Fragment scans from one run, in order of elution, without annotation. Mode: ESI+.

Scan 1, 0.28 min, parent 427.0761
[84.911,4]
[98.976,18]
[116.987,11]
[143.002,17]
[158.996,23]
[161.013,14]
[170.997,13]
[177.007,16]
[182.997,13]
[189.007,5]
[201.007,60]
[209.201,3]
[219.019,35]
[243.018,71]
[261.028,50]
[279.039,100]
[279.067,5]
[297.050,22]
[307.035,55]
[321.049,49]
[367.055,5]

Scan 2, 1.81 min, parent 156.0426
[72.938,29]
[74.097,19]
[75.958,1]
[83.930,2]
[90.948,11]
[113.964,43]
[115.964,7]
[130.063,11]
[131.975,23]
[132.959,6]
[141.960,1]
[156.043,100]

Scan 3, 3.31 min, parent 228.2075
[76.984,20]
[84.960,100]
[89.936,26]
[114.872,22]
[190.916,43]

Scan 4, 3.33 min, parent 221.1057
[59.088,5]
[84.960,100]
[90.977,10]
[102.970,21]
[120.981,8]
[129.942,6]
[153.847,5]
[198.002,6]

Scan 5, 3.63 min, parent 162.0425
[53.964,3]
[80.945,11]
[84.960,37]
[98.956,4]
[103.073,4]
[105.034,100]
[111.969,4]
[116.966,31]
[127.903,5]
[139.983,48]
[140.030,7]

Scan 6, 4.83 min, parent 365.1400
[87.121,7]
[103.062,8]
[108.967,7]
[162.021,7]
[208.145,8]
[365.137,100]

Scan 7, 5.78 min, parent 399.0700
[60.021,5]
[105.033,28]
[111.044,6]
[149.060,73]
[197.013,100]
[215.024,24]
[267.054,26]
[307.337,6]
[334.864,6]
[371.082,27]
[386.966,7]

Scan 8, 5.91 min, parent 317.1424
[56.965,16]
[79.055,14]
[122.911,18]
[281.142,25]
[295.063,21]
[317.143,100]

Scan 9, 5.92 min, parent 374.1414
[164.189,3]
[255.232,6]
[275.073,7]
[291.105,13]
[319.064,6]
[321.116,16]
[332.105,4]
[335.094,35]
[351.126,100]
[352.128,15]

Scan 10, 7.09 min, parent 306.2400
[62.093,4]
[306.241,100]

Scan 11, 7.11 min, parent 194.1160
[58.066,15]
[84.960,3]
[109.959,4]
[135.044,46]
[188.925,2]
[194.117,100]

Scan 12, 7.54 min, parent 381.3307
[87.014,3]
[97.882,3]
[129.048,15]
[145.043,20]
[363.318,4]
[381.330,100]

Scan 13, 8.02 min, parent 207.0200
[115.964,100]
[116.972,7]
[133.975,38]
[165.114,5]
[165.991,4]
[184.002,12]

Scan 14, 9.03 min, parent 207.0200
[115.964,100]
[116.973,5]
[133.975,34]
[156.991,4]
[165.114,4]
[165.991,6]
[184.002,11]

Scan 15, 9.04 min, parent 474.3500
[84.967,7]
[85.903,7]
[124.871,7]
[249.068,10]
[263.723,7]
[306.136,8]
[361.194,37]
[362.196,13]
[474.356,100]

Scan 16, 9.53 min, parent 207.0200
[115.964,100]
[116.972,5]
[133.975,38]
[148.087,3]
[156.991,4]
[165.114,5]
[165.991,6]
[184.002,14]

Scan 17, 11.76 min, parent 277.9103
[90.977,100]
[195.002,11]
[218.018,5]
[230.908,24]
[253.925,8]

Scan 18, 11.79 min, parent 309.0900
[90.977,14]
[121.967,4]
[138.993,3]
[186.993,5]
[204.020,4]
[210.009,4]
[227.036,13]
[228.020,10]
[229.015,13]
[251.035,3]
[268.062,100]
[269.066,6]
[309.089,10]

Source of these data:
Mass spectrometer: Q Exactive
Run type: blank
Method: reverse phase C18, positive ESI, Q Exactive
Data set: ABX 3D Mouse Plates 1-16
Repository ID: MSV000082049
